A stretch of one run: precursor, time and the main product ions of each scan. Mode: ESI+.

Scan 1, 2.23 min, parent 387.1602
mz:187.064 int:46, mz:313.120 int:44, mz:325.120 int:43, mz:327.135 int:59, mz:341.152 int:54, mz:342.156 int:51,
mz:369.146 int:67, mz:370.154 int:999, mz:371.156 int:150, mz:387.156 int:369

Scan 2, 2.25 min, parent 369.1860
mz:158.099 int:54, mz:242.116 int:50, mz:295.146 int:89, mz:309.160 int:71, mz:337.156 int:256, mz:338.161 int:53,
mz:351.170 int:219, mz:352.179 int:999, mz:353.182 int:176, mz:369.182 int:747

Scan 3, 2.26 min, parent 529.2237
mz:182.085 int:88, mz:235.087 int:240, mz:263.082 int:828, mz:264.085 int:133, mz:317.130 int:399, mz:318.132 int:51,
mz:349.155 int:999, mz:350.160 int:175, mz:529.221 int:48

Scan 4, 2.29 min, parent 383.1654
mz:181.081 int:31, mz:182.085 int:283, mz:183.091 int:54, mz:206.086 int:29, mz:207.094 int:84, mz:219.096 int:39,
mz:220.104 int:33, mz:233.110 int:51, mz:235.087 int:99, mz:235.123 int:46, mz:236.127 int:42, mz:267.114 int:40,
mz:279.115 int:123, mz:280.121 int:27, mz:293.129 int:92, mz:305.131 int:43, mz:321.126 int:96, mz:337.157 int:26,
mz:353.150 int:131, mz:354.151 int:24, mz:365.154 int:33, mz:383.162 int:999

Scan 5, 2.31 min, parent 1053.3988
mz:182.085 int:68, mz:263.083 int:203, mz:264.084 int:41, mz:295.108 int:141, mz:333.125 int:126, mz:365.151 int:483,
mz:366.155 int:117, mz:527.206 int:999, mz:528.208 int:281, mz:529.214 int:42

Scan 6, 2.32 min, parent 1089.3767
mz:182.086 int:74, mz:263.081 int:121, mz:264.088 int:51, mz:295.108 int:163, mz:333.126 int:118, mz:365.151 int:463,
mz:366.158 int:105, mz:527.206 int:999, mz:528.209 int:274

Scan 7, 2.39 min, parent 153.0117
mz:74.927 int:77, mz:74.988 int:44, mz:78.995 int:196, mz:79.020 int:57, mz:87.926 int:44, mz:97.008 int:999,
mz:101.014 int:257, mz:101.108 int:60, mz:104.960 int:92, mz:104.995 int:116, mz:108.999 int:50, mz:110.019 int:351,
mz:116.916 int:43, mz:117.996 int:45, mz:118.016 int:184, mz:122.970 int:59, mz:123.007 int:109, mz:132.013 int:41,
mz:138.990 int:43, mz:139.151 int:48, mz:140.981 int:194, mz:141.016 int:309

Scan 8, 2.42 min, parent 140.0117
mz:78.997 int:167, mz:80.943 int:93, mz:80.993 int:76, mz:90.986 int:187, mz:97.007 int:999, mz:98.005 int:121,
mz:99.003 int:665, mz:105.966 int:66, mz:108.986 int:89, mz:110.988 int:92, mz:118.987 int:120, mz:119.011 int:102,
mz:120.025 int:79, mz:120.983 int:45, mz:122.970 int:201, mz:124.946 int:68, mz:124.970 int:185, mz:125.960 int:101,
mz:126.982 int:91, mz:128.997 int:41, mz:131.032 int:78

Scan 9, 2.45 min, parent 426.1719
mz:174.055 int:59, mz:307.108 int:55, mz:325.119 int:999, mz:326.123 int:152, mz:349.120 int:45, mz:367.130 int:754,
mz:368.134 int:102

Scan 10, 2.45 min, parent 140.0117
mz:78.960 int:105, mz:78.982 int:103, mz:78.999 int:145, mz:80.993 int:103, mz:86.002 int:108, mz:92.996 int:115,
mz:93.988 int:125, mz:97.009 int:999, mz:99.003 int:835, mz:106.977 int:74, mz:108.974 int:215, mz:109.976 int:92,
mz:110.010 int:262, mz:115.020 int:92, mz:117.013 int:231, mz:118.995 int:65, mz:122.968 int:87, mz:124.964 int:546,
mz:125.004 int:137, mz:125.963 int:109

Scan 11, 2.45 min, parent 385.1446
mz:172.078 int:41, mz:188.069 int:91, mz:227.089 int:42, mz:242.120 int:51, mz:267.117 int:49, mz:268.094 int:40,
mz:281.106 int:104, mz:293.129 int:184, mz:295.106 int:53, mz:295.148 int:48, mz:297.125 int:35, mz:309.121 int:70,
mz:339.100 int:110, mz:339.135 int:144, mz:340.134 int:86, mz:342.124 int:55, mz:355.128 int:66, mz:357.150 int:35,
mz:367.126 int:146, mz:367.169 int:176, mz:368.152 int:41, mz:385.141 int:999

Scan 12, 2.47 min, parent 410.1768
mz:162.093 int:105, mz:172.041 int:44, mz:295.105 int:47, mz:323.139 int:313, mz:324.139 int:51, mz:350.150 int:197,
mz:351.138 int:163, mz:368.161 int:999, mz:369.165 int:166, mz:392.162 int:56, mz:410.173 int:309

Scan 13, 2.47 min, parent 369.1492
mz:95.085 int:40, mz:98.977 int:40, mz:146.061 int:28, mz:151.042 int:58, mz:174.057 int:28, mz:176.988 int:74,
mz:195.003 int:91, mz:206.996 int:27, mz:225.009 int:75, mz:279.111 int:39, mz:285.027 int:58, mz:293.126 int:29,
mz:309.031 int:81, mz:311.139 int:64, mz:323.099 int:81, mz:323.140 int:56, mz:327.043 int:71, mz:339.135 int:66,
mz:341.113 int:27, mz:351.135 int:146, mz:352.132 int:36, mz:369.146 int:999

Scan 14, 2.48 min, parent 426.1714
mz:120.081 int:168, mz:124.075 int:62, mz:174.063 int:65, mz:190.089 int:112, mz:254.084 int:113, mz:263.078 int:47,
mz:269.107 int:57, mz:281.096 int:53, mz:283.113 int:62, mz:307.111 int:79, mz:325.024 int:53, mz:325.077 int:93,
mz:325.120 int:999, mz:326.124 int:232, mz:339.148 int:52, mz:349.126 int:68, mz:366.190 int:56, mz:367.056 int:64,
mz:367.131 int:620, mz:367.164 int:400, mz:368.131 int:206, mz:368.171 int:69

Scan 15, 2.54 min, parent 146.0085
mz:70.955 int:422, mz:72.936 int:162, mz:74.937 int:103, mz:77.985 int:233, mz:78.013 int:130, mz:86.001 int:98,
mz:86.992 int:605, mz:87.904 int:126, mz:90.950 int:247, mz:95.009 int:999, mz:95.126 int:104, mz:95.999 int:615,
mz:101.016 int:102, mz:104.016 int:625, mz:106.972 int:130, mz:108.959 int:131, mz:116.006 int:186, mz:116.909 int:322,
mz:116.978 int:122, mz:134.921 int:438, mz:135.922 int:154, mz:136.917 int:290

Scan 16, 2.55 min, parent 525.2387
mz:93.070 int:77, mz:95.087 int:196, mz:107.084 int:76, mz:135.118 int:234, mz:151.041 int:999, mz:193.047 int:69,
mz:211.060 int:48, mz:235.089 int:48

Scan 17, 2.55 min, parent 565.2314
mz:85.030 int:16, mz:97.029 int:17, mz:151.113 int:15, mz:170.956 int:20, mz:192.985 int:15, mz:200.991 int:17,
mz:203.056 int:19, mz:207.063 int:27, mz:251.049 int:26, mz:352.139 int:18, mz:359.187 int:80, mz:385.164 int:75,
mz:386.161 int:30, mz:387.175 int:122, mz:403.172 int:301, mz:404.170 int:61, mz:437.106 int:24, mz:443.067 int:21,
mz:487.102 int:23, mz:487.243 int:15, mz:489.100 int:20, mz:565.231 int:999

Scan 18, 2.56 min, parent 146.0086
mz:70.981 int:90, mz:71.927 int:148, mz:71.956 int:87, mz:72.936 int:176, mz:75.971 int:112, mz:77.987 int:338,
mz:86.001 int:366, mz:86.969 int:136, mz:86.993 int:714, mz:89.916 int:104, mz:90.945 int:265, mz:91.949 int:141,
mz:95.010 int:999, mz:95.998 int:774, mz:104.015 int:533, mz:108.960 int:111, mz:116.004 int:99, mz:124.988 int:86,
mz:125.954 int:103, mz:134.921 int:212, mz:136.916 int:106, mz:138.953 int:153

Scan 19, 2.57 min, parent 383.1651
mz:160.078 int:42, mz:240.101 int:17, mz:267.114 int:42, mz:268.103 int:16, mz:283.112 int:25, mz:294.108 int:16,
mz:295.109 int:28, mz:296.112 int:22, mz:307.111 int:24, mz:309.126 int:54, mz:309.161 int:14, mz:311.137 int:17,
mz:337.120 int:96, mz:338.128 int:20, mz:339.127 int:16, mz:339.168 int:18, mz:351.132 int:21, mz:352.142 int:283,
mz:353.144 int:36, mz:367.131 int:27, mz:367.164 int:14, mz:383.162 int:999

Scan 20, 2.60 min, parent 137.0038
mz:76.998 int:48, mz:77.986 int:155, mz:86.004 int:274, mz:86.993 int:615, mz:87.928 int:49, mz:95.009 int:999,
mz:95.999 int:537, mz:97.005 int:82, mz:104.015 int:271, mz:116.005 int:114, mz:125.011 int:57

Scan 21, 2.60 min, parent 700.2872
mz:155.027 int:107, mz:170.996 int:116, mz:173.133 int:96, mz:189.006 int:206, mz:191.038 int:136, mz:221.050 int:99,
mz:237.029 int:148, mz:254.059 int:121, mz:261.028 int:234, mz:263.058 int:279, mz:272.067 int:276, mz:279.039 int:356,
mz:321.051 int:421, mz:344.088 int:406, mz:441.095 int:112, mz:453.096 int:114, mz:525.114 int:150, mz:661.278 int:999,
mz:661.776 int:481, mz:662.277 int:128, mz:662.779 int:109, mz:687.178 int:105

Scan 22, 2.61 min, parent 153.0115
mz:78.996 int:427, mz:79.025 int:54, mz:90.952 int:113, mz:97.007 int:999, mz:100.006 int:132, mz:101.013 int:495,
mz:104.996 int:322, mz:108.989 int:142, mz:109.012 int:214, mz:110.018 int:182, mz:118.016 int:185, mz:123.014 int:249,
mz:123.999 int:109, mz:127.001 int:58, mz:132.012 int:136, mz:139.001 int:119, mz:140.981 int:220, mz:141.015 int:305,
mz:141.988 int:65, mz:142.997 int:53

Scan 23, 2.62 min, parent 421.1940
mz:124.051 int:81, mz:142.062 int:59, mz:166.063 int:53, mz:188.073 int:70, mz:201.087 int:61, mz:202.096 int:174,
mz:225.084 int:47, mz:227.092 int:57, mz:228.101 int:277, mz:229.112 int:61, mz:240.104 int:58, mz:242.113 int:54,
mz:259.987 int:60, mz:268.091 int:101, mz:359.165 int:47, mz:363.151 int:57, mz:376.150 int:54, mz:377.153 int:108,
mz:378.162 int:85, mz:391.134 int:63, mz:405.158 int:999, mz:406.157 int:337

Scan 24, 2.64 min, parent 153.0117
mz:74.928 int:79, mz:78.998 int:466, mz:88.991 int:138, mz:94.982 int:140, mz:97.007 int:999, mz:101.011 int:92,
mz:104.959 int:189, mz:104.997 int:188, mz:106.976 int:184, mz:109.011 int:324, mz:110.018 int:196, mz:114.001 int:233,
mz:116.911 int:109, mz:120.024 int:78, mz:122.959 int:71, mz:123.007 int:227, mz:124.997 int:72, mz:125.994 int:71,
mz:139.001 int:164, mz:140.975 int:183, mz:141.017 int:331, mz:141.992 int:257

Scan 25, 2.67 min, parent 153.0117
mz:70.956 int:60, mz:72.935 int:50, mz:78.995 int:388, mz:87.908 int:50, mz:90.948 int:110, mz:97.008 int:999,
mz:101.013 int:215, mz:102.915 int:57, mz:104.961 int:80, mz:104.996 int:236, mz:106.977 int:177, mz:108.958 int:111,
mz:108.988 int:170, mz:109.973 int:43, mz:110.020 int:158, mz:118.017 int:152, mz:123.009 int:231, mz:132.014 int:160,
mz:139.007 int:69, mz:140.980 int:55, mz:141.015 int:368, mz:141.987 int:112

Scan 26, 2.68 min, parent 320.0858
mz:84.959 int:999, mz:102.972 int:417, mz:134.058 int:223, mz:160.076 int:171, mz:162.976 int:265, mz:180.986 int:417,
mz:182.978 int:163, mz:184.986 int:198, mz:188.066 int:161, mz:200.009 int:175, mz:215.052 int:156, mz:221.072 int:171,
mz:228.113 int:172, mz:236.051 int:194, mz:245.064 int:166, mz:246.055 int:155, mz:251.079 int:220, mz:260.079 int:810,
mz:269.033 int:170, mz:269.082 int:496, mz:290.080 int:516, mz:294.115 int:165

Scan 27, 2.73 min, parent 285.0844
mz:83.977 int:81, mz:115.059 int:112, mz:119.086 int:85, mz:141.013 int:94, mz:145.979 int:93, mz:153.002 int:86,
mz:157.057 int:67, mz:162.070 int:140, mz:163.047 int:119, mz:165.038 int:105, mz:177.074 int:135, mz:181.067 int:82,
mz:196.082 int:124, mz:203.065 int:88, mz:205.768 int:76, mz:213.023 int:71, mz:219.102 int:84, mz:234.053 int:95,
mz:236.081 int:91, mz:241.125 int:140, mz:278.078 int:97, mz:285.083 int:999

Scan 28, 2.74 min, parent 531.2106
mz:72.080 int:435, mz:86.095 int:365, mz:129.102 int:290, mz:140.145 int:227, mz:185.165 int:141, mz:186.125 int:187,
mz:189.017 int:487, mz:205.011 int:405, mz:217.011 int:862, mz:218.007 int:139, mz:262.034 int:734, mz:274.033 int:511,
mz:319.054 int:719, mz:373.100 int:165, mz:390.126 int:996, mz:391.125 int:254, mz:415.110 int:173, mz:418.123 int:999,
mz:432.137 int:140, mz:486.187 int:190, mz:503.215 int:822, mz:531.207 int:472

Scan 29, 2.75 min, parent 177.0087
mz:77.995 int:42, mz:86.003 int:302, mz:87.001 int:97, mz:91.055 int:41, mz:95.009 int:999, mz:96.007 int:389,
mz:97.005 int:184, mz:104.014 int:526, mz:105.013 int:143, mz:106.013 int:47, mz:108.996 int:42, mz:116.006 int:324,
mz:117.002 int:103, mz:118.001 int:94, mz:125.011 int:91, mz:126.010 int:94, mz:146.009 int:48, mz:147.007 int:83

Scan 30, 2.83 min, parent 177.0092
mz:76.998 int:47, mz:77.996 int:52, mz:86.004 int:370, mz:86.997 int:142, mz:87.995 int:82, mz:95.009 int:999,
mz:96.007 int:284, mz:97.003 int:62, mz:104.015 int:388, mz:105.012 int:154, mz:108.994 int:111, mz:116.007 int:225,
mz:117.006 int:145, mz:118.000 int:128, mz:125.010 int:74, mz:126.009 int:108, mz:147.006 int:100

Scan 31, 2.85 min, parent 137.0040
mz:76.992 int:55, mz:77.987 int:346, mz:86.004 int:263, mz:86.993 int:759, mz:92.871 int:42, mz:95.009 int:999,
mz:95.999 int:786, mz:97.003 int:40, mz:104.015 int:341, mz:106.011 int:48, mz:116.008 int:190, mz:117.000 int:73,
mz:118.946 int:46, mz:120.967 int:51

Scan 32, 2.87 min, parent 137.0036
mz:76.997 int:67, mz:77.988 int:224, mz:79.020 int:54, mz:86.004 int:338, mz:86.993 int:921, mz:87.999 int:45,
mz:95.010 int:999, mz:95.979 int:48, mz:96.000 int:963, mz:97.006 int:132, mz:103.994 int:66, mz:104.015 int:555,
mz:116.008 int:185, mz:125.012 int:81

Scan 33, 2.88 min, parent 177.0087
mz:76.999 int:59, mz:77.988 int:84, mz:86.003 int:308, mz:86.992 int:126, mz:87.996 int:51, mz:95.010 int:999,
mz:96.004 int:306, mz:97.005 int:101, mz:104.015 int:528, mz:105.013 int:84, mz:107.002 int:53, mz:108.993 int:42,
mz:109.991 int:51, mz:116.006 int:262, mz:117.004 int:153, mz:118.001 int:128, mz:125.012 int:47, mz:146.006 int:40,
mz:147.007 int:105

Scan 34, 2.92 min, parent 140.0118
mz:78.996 int:62, mz:88.994 int:85, mz:97.009 int:952, mz:98.975 int:54, mz:99.003 int:999, mz:101.993 int:96,
mz:106.954 int:57, mz:109.994 int:71, mz:110.007 int:91, mz:116.996 int:62, mz:118.997 int:45, mz:123.988 int:89,
mz:124.964 int:697, mz:125.001 int:145, mz:125.971 int:50, mz:127.983 int:81

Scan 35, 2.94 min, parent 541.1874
mz:185.072 int:165, mz:194.084 int:98, mz:221.072 int:267, mz:222.077 int:116, mz:249.066 int:233, mz:250.075 int:207,
mz:273.103 int:90, mz:277.061 int:308, mz:278.068 int:667, mz:279.072 int:96, mz:291.113 int:211, mz:293.091 int:91,
mz:301.099 int:140, mz:310.096 int:100, mz:319.109 int:295, mz:329.093 int:126, mz:347.104 int:476, mz:348.107 int:72,
mz:361.119 int:212, mz:379.130 int:999, mz:380.134 int:146, mz:541.184 int:246

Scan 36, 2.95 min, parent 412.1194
mz:166.064 int:59, mz:169.078 int:145, mz:184.076 int:77, mz:185.070 int:57, mz:192.071 int:77, mz:193.077 int:999,
mz:194.078 int:135, mz:211.088 int:852, mz:212.091 int:102, mz:239.080 int:183, mz:281.094 int:46, mz:299.103 int:259,
mz:300.107 int:43, mz:352.091 int:41

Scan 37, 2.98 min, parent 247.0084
mz:90.903 int:194, mz:91.904 int:45, mz:99.008 int:64, mz:108.913 int:64, mz:109.984 int:51, mz:125.003 int:248,
mz:125.974 int:104, mz:140.998 int:142, mz:143.014 int:596, mz:143.984 int:387, mz:153.894 int:369, mz:159.007 int:999,
mz:168.918 int:411, mz:168.992 int:374, mz:171.906 int:544, mz:173.900 int:84, mz:186.928 int:719, mz:187.003 int:730,
mz:189.916 int:201, mz:191.910 int:44, mz:204.938 int:70

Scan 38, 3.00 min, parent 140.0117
mz:78.995 int:224, mz:80.994 int:126, mz:88.992 int:127, mz:96.007 int:105, mz:97.009 int:769, mz:99.004 int:999,
mz:101.993 int:45, mz:105.046 int:125, mz:107.941 int:86, mz:108.991 int:82, mz:109.979 int:54, mz:111.971 int:79,
mz:113.973 int:109, mz:117.013 int:213, mz:117.975 int:97, mz:119.013 int:131, mz:123.992 int:79, mz:124.966 int:288,
mz:125.973 int:266, mz:127.957 int:201

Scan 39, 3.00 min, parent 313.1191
mz:79.020 int:283, mz:88.942 int:123, mz:95.012 int:136, mz:112.992 int:145, mz:115.054 int:156, mz:119.090 int:154,
mz:134.979 int:674, mz:147.082 int:154, mz:152.990 int:999, mz:159.081 int:243, mz:171.001 int:198, mz:172.954 int:118,
mz:212.991 int:317, mz:213.082 int:123, mz:226.092 int:258, mz:226.250 int:120, mz:231.007 int:291, mz:235.097 int:159,
mz:252.961 int:173, mz:256.097 int:258, mz:265.107 int:204, mz:306.122 int:138

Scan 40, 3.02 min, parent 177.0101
mz:76.997 int:65, mz:86.003 int:311, mz:86.992 int:102, mz:87.995 int:71, mz:91.054 int:62, mz:95.009 int:999,
mz:96.005 int:300, mz:97.002 int:102, mz:104.014 int:557, mz:105.013 int:122, mz:107.000 int:51, mz:108.995 int:118,
mz:116.006 int:245, mz:117.003 int:161, mz:118.001 int:89, mz:125.010 int:101, mz:126.010 int:85, mz:147.005 int:55

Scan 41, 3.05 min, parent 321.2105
mz:93.071 int:221, mz:95.086 int:291, mz:105.045 int:146, mz:105.072 int:156, mz:119.087 int:200, mz:121.025 int:143,
mz:121.067 int:164, mz:123.081 int:165, mz:135.121 int:144, mz:147.105 int:157, mz:147.116 int:142, mz:169.085 int:187,
mz:179.072 int:144, mz:180.984 int:216, mz:183.117 int:152, mz:201.129 int:178, mz:243.170 int:165, mz:275.202 int:186,
mz:285.189 int:225, mz:303.199 int:999, mz:304.200 int:292, mz:321.207 int:793

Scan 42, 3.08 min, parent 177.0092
mz:77.988 int:59, mz:86.003 int:139, mz:86.995 int:108, mz:87.997 int:106, mz:95.009 int:999, mz:96.007 int:269,
mz:97.004 int:73, mz:104.015 int:476, mz:105.014 int:106, mz:108.996 int:58, mz:116.006 int:151, mz:117.004 int:89,
mz:118.002 int:45, mz:125.012 int:102, mz:147.007 int:71

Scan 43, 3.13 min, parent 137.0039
mz:73.982 int:51, mz:76.995 int:65, mz:77.987 int:173, mz:78.047 int:43, mz:79.021 int:51, mz:86.002 int:169,
mz:86.080 int:75, mz:86.992 int:648, mz:95.010 int:999, mz:95.999 int:539, mz:99.005 int:42, mz:102.955 int:76,
mz:104.014 int:375, mz:105.005 int:50, mz:108.015 int:43, mz:116.004 int:56

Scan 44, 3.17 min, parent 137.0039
mz:73.978 int:45, mz:76.998 int:43, mz:77.987 int:463, mz:79.022 int:42, mz:86.004 int:550, mz:86.993 int:746,
mz:87.927 int:59, mz:88.000 int:62, mz:95.009 int:999, mz:96.000 int:792, mz:97.005 int:54, mz:99.005 int:45,
mz:103.994 int:68, mz:104.015 int:447, mz:108.983 int:43, mz:116.006 int:167

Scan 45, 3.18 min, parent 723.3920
mz:91.055 int:20, mz:93.071 int:79, mz:95.085 int:244, mz:107.085 int:122, mz:123.118 int:31, mz:135.117 int:172,
mz:227.156 int:57, mz:253.134 int:82, mz:271.142 int:34, mz:297.123 int:83, mz:298.131 int:28, mz:315.135 int:392,
mz:316.137 int:71, mz:323.104 int:74, mz:341.114 int:125, mz:342.115 int:22, mz:467.262 int:29, mz:493.238 int:110,
mz:494.240 int:48, mz:511.248 int:255, mz:512.254 int:54, mz:723.391 int:999

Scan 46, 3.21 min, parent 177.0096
mz:76.997 int:50, mz:77.985 int:49, mz:86.003 int:310, mz:86.997 int:119, mz:95.009 int:999, mz:96.007 int:249,
mz:97.004 int:80, mz:104.014 int:441, mz:105.014 int:125, mz:108.995 int:59, mz:109.989 int:59, mz:116.007 int:204,
mz:117.004 int:173, mz:117.999 int:130, mz:125.012 int:121, mz:126.009 int:107, mz:147.006 int:61

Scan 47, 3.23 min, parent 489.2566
mz:79.021 int:811, mz:85.064 int:100, mz:123.117 int:104, mz:133.102 int:141, mz:135.081 int:481, mz:149.099 int:103,
mz:171.124 int:90, mz:177.164 int:704, mz:187.148 int:408, mz:189.166 int:143, mz:199.115 int:107, mz:205.159 int:360,
mz:213.075 int:101, mz:255.175 int:118, mz:273.185 int:137, mz:287.203 int:125, mz:297.183 int:112, mz:315.200 int:513,
mz:316.202 int:115, mz:333.206 int:999, mz:334.210 int:113, mz:351.215 int:260

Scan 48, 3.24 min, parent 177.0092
mz:76.997 int:48, mz:86.003 int:182, mz:86.996 int:140, mz:87.996 int:92, mz:95.009 int:999, mz:96.008 int:352,
mz:96.998 int:75, mz:104.014 int:505, mz:105.011 int:67, mz:106.011 int:56, mz:108.996 int:49, mz:116.006 int:206,
mz:117.004 int:144, mz:118.001 int:67, mz:125.011 int:83, mz:126.010 int:125, mz:146.008 int:46, mz:147.007 int:49

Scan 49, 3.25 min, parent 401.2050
mz:79.020 int:999, mz:95.085 int:162, mz:119.082 int:85, mz:125.010 int:78, mz:133.097 int:136, mz:135.117 int:95,
mz:157.102 int:90, mz:161.097 int:361, mz:175.145 int:86, mz:176.112 int:98, mz:179.081 int:75, mz:193.090 int:75,
mz:207.101 int:87, mz:217.159 int:714, mz:235.168 int:93, mz:245.153 int:507, mz:263.166 int:867, mz:264.168 int:113,
mz:281.175 int:305, mz:291.164 int:75, mz:323.181 int:187, mz:341.204 int:138

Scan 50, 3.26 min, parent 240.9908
mz:83.083 int:70, mz:84.959 int:999, mz:102.973 int:405, mz:103.971 int:57, mz:118.984 int:65, mz:136.933 int:57,
mz:137.045 int:69, mz:140.005 int:56, mz:142.084 int:72, mz:143.081 int:63, mz:147.944 int:62, mz:148.967 int:71,
mz:162.973 int:265, mz:166.987 int:121, mz:168.965 int:63, mz:176.017 int:71, mz:178.958 int:70, mz:180.987 int:405,
mz:193.074 int:70, mz:198.998 int:197, mz:201.004 int:69, mz:203.085 int:59

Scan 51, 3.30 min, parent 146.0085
mz:70.956 int:166, mz:72.937 int:256, mz:76.997 int:110, mz:77.989 int:458, mz:82.032 int:114, mz:86.004 int:292,
mz:86.993 int:999, mz:87.929 int:188, mz:90.943 int:117, mz:95.009 int:745, mz:95.998 int:813, mz:104.013 int:616,
mz:108.959 int:289, mz:109.985 int:114, mz:116.006 int:320, mz:116.979 int:144, mz:116.996 int:116, mz:120.942 int:127,
mz:125.015 int:140, mz:125.963 int:117, mz:136.918 int:116, mz:138.954 int:112

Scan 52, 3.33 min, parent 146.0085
mz:70.955 int:61, mz:72.935 int:65, mz:77.988 int:84, mz:79.019 int:40, mz:86.006 int:103, mz:86.992 int:157,
mz:90.948 int:89, mz:95.010 int:999, mz:95.996 int:182, mz:97.006 int:48, mz:100.947 int:49, mz:104.014 int:502,
mz:106.977 int:54, mz:116.007 int:58, mz:125.011 int:120, mz:134.922 int:123

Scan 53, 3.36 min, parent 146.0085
mz:73.938 int:95, mz:77.987 int:396, mz:86.004 int:661, mz:86.992 int:544, mz:87.926 int:129, mz:90.947 int:388,
mz:95.010 int:834, mz:95.999 int:700, mz:97.006 int:303, mz:100.985 int:170, mz:102.951 int:99, mz:104.015 int:999,
mz:107.080 int:106, mz:108.968 int:226, mz:116.010 int:285, mz:117.945 int:222, mz:118.001 int:142, mz:118.928 int:107,
mz:118.949 int:187, mz:122.996 int:162, mz:134.920 int:372, mz:136.925 int:95

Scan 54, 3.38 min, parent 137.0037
mz:77.986 int:163, mz:80.012 int:51, mz:80.936 int:55, mz:86.003 int:483, mz:86.993 int:684, mz:87.926 int:47,
mz:95.009 int:922, mz:95.998 int:999, mz:97.005 int:137, mz:104.015 int:692, mz:105.016 int:75, mz:108.004 int:83,
mz:116.006 int:169, mz:125.013 int:54

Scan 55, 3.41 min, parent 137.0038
mz:76.997 int:58, mz:77.989 int:104, mz:86.004 int:260, mz:86.993 int:999, mz:95.009 int:901, mz:96.000 int:575,
mz:104.014 int:459, mz:116.005 int:210, mz:125.011 int:52

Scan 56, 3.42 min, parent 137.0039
mz:77.988 int:295, mz:78.991 int:64, mz:86.004 int:364, mz:86.993 int:913, mz:87.928 int:41, mz:87.996 int:104,
mz:95.010 int:999, mz:95.999 int:839, mz:96.997 int:97, mz:99.007 int:71, mz:104.015 int:547, mz:105.013 int:45,
mz:116.005 int:100

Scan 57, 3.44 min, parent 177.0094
mz:76.996 int:92, mz:77.997 int:79, mz:86.003 int:407, mz:86.997 int:112, mz:91.054 int:57, mz:95.009 int:999,
mz:96.007 int:386, mz:97.006 int:81, mz:104.015 int:638, mz:105.013 int:187, mz:106.012 int:47, mz:108.000 int:42,
mz:116.007 int:161, mz:117.003 int:57, mz:118.000 int:58, mz:125.012 int:57, mz:126.009 int:102, mz:147.006 int:42

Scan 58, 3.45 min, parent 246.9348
mz:90.903 int:200, mz:107.956 int:63, mz:109.977 int:105, mz:118.907 int:84, mz:124.085 int:73, mz:125.000 int:126,
mz:125.973 int:126, mz:126.920 int:124, mz:140.996 int:112, mz:142.992 int:83, mz:143.013 int:381, mz:143.984 int:300,
mz:153.895 int:528, mz:154.895 int:78, mz:159.008 int:884, mz:168.917 int:293, mz:168.989 int:79, mz:171.905 int:999,
mz:186.930 int:900, mz:187.004 int:618, mz:189.916 int:159, mz:204.936 int:124

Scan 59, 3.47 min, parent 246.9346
mz:90.904 int:304, mz:92.902 int:45, mz:99.004 int:59, mz:108.915 int:99, mz:118.910 int:62, mz:124.089 int:88,
mz:125.001 int:301, mz:126.926 int:92, mz:130.079 int:50, mz:143.014 int:397, mz:143.983 int:156, mz:148.089 int:73,
mz:153.893 int:635, mz:159.006 int:460, mz:168.871 int:42, mz:168.917 int:325, mz:168.995 int:209, mz:170.916 int:46,
mz:171.906 int:999, mz:186.929 int:999, mz:187.002 int:392, mz:189.916 int:260

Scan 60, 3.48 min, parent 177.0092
mz:76.998 int:69, mz:77.988 int:47, mz:86.004 int:326, mz:86.996 int:175, mz:91.055 int:81, mz:95.009 int:999,
mz:96.006 int:382, mz:96.996 int:80, mz:104.015 int:343, mz:105.014 int:79, mz:107.992 int:61, mz:108.996 int:47,
mz:116.006 int:218, mz:117.005 int:112, mz:118.002 int:120, mz:125.012 int:116, mz:126.008 int:107, mz:147.005 int:55

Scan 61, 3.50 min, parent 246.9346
mz:73.900 int:103, mz:83.974 int:67, mz:90.902 int:310, mz:107.086 int:125, mz:108.914 int:260, mz:125.004 int:161,
mz:136.081 int:64, mz:140.995 int:293, mz:143.012 int:559, mz:143.984 int:308, mz:153.894 int:999, mz:159.009 int:960,
mz:168.917 int:394, mz:168.960 int:80, mz:168.993 int:327, mz:171.905 int:990, mz:171.979 int:268, mz:179.094 int:64,
mz:186.928 int:884, mz:187.005 int:679, mz:189.915 int:441, mz:204.940 int:151

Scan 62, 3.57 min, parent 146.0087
mz:72.929 int:54, mz:76.994 int:52, mz:77.990 int:47, mz:86.004 int:186, mz:86.991 int:251, mz:95.009 int:999,
mz:96.000 int:348, mz:104.015 int:596, mz:116.006 int:64, mz:135.920 int:52, mz:136.916 int:46, mz:136.939 int:42

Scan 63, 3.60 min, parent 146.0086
mz:72.937 int:106, mz:76.996 int:57, mz:77.988 int:130, mz:79.021 int:52, mz:85.975 int:45, mz:86.000 int:238,
mz:86.994 int:285, mz:88.915 int:56, mz:90.946 int:151, mz:95.009 int:999, mz:95.999 int:350, mz:97.006 int:60,
mz:99.001 int:57, mz:100.947 int:73, mz:104.015 int:419, mz:106.904 int:54, mz:117.910 int:44, mz:122.996 int:63,
mz:126.975 int:89, mz:134.920 int:74, mz:136.910 int:48

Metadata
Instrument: Maxis II HD Bruker q-TOF
This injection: run type: standard
Study: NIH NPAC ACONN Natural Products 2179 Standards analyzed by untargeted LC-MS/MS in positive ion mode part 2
